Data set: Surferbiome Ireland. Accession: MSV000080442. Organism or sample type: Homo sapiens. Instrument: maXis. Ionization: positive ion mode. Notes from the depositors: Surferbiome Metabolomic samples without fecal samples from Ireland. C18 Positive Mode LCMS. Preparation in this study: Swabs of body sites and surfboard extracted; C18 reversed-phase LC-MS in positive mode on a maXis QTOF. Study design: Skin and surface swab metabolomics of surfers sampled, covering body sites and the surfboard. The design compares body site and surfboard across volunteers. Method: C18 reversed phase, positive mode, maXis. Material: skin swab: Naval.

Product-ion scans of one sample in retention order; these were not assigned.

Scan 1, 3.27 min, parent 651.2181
strong (>30%): 337.1048
medium (5-30%): 182.1117 223.1323 307.1556 335.1820 336.1900 338.1087 339.1114 339.1723 341.1536 351.1892 365.1984 367.2038 375.1059 439.1975 443.1372 455.2874 570.8463

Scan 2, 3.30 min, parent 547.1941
strong (>30%): 337.1061
medium (5-30%): 181.0489 182.0495 185.0805 233.0786 335.1808 337.1626 338.1079 339.1080 343.1007
weak (<5%): 165.0927 209.1565 234.0811 335.1481 335.2144 337.1951 339.1725 344.1035

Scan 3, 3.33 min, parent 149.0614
strong (>30%): 149.0615
medium (5-30%): 105.0335
weak (<5%): 106.0364

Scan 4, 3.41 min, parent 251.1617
strong (>30%): 251.1627
medium (5-30%): 95.0533 95.0843 110.0630 113.0632 135.0746 137.0940 139.0354 139.0775 147.1429 171.1209 211.0963 215.0771 216.0752 233.0727 233.1527 234.1513 235.1348

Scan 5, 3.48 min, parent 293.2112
strong (>30%): 95.0842 109.0611 109.1024 125.0946 133.1002 151.1112 167.1452 183.0997 184.0699 193.0855 193.1173 193.1606 211.1318 219.1422 230.1110 259.1696 275.2007 276.2017

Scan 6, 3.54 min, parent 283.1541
strong (>30%): 141.0896 163.1127 181.0858 247.1336 265.1449 267.2023 283.1518
medium (5-30%): 99.0440 109.1015 110.0608 115.0800 126.0963 130.0568 148.0798 165.0966 211.8068 245.1142 249.1487

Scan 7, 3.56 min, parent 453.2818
strong (>30%): 451.2288 451.2652 453.2809
medium (5-30%): 99.0539 163.1115 167.1088 195.0998 211.0929 242.1202 251.1227 307.1869 331.0598 399.2345 421.2206 434.2318 435.2270 435.2640 436.2358

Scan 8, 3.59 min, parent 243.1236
strong (>30%): 107.0494 119.0878 125.0649 127.0750 133.1021 135.0837 139.0821 161.0935 189.0892 209.1573 225.1131 243.1221
medium (5-30%): 93.0675 99.0041 151.1199 165.1232 173.1262 203.0326

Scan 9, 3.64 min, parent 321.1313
strong (>30%): 321.1306
medium (5-30%): 143.1071 148.0826 155.1088 163.1104 169.1350 173.1187 185.0505 197.0839 213.9506 221.1127 239.2003 244.1695 277.1478 301.1967 303.1946 305.1749 319.1208

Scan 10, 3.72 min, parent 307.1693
strong (>30%): 98.9214 107.0504 127.0738 131.0492 143.1151 187.1101 192.1090 195.0989 211.1334 224.1049 249.1611 252.7762 253.1446 288.0995 290.1851 291.1571 291.1960 305.1749

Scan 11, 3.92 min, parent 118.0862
strong (>30%): 118.0854
medium (5-30%): 117.1020 118.0664 118.1217

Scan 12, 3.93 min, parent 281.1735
strong (>30%): 90.0547 93.0676 106.0687 125.0673 127.1119 131.0801 137.1014 138.9604 143.0652 149.0952 181.0859 191.0993 192.1091 195.0970 245.1393 248.1738 262.1320 263.1594
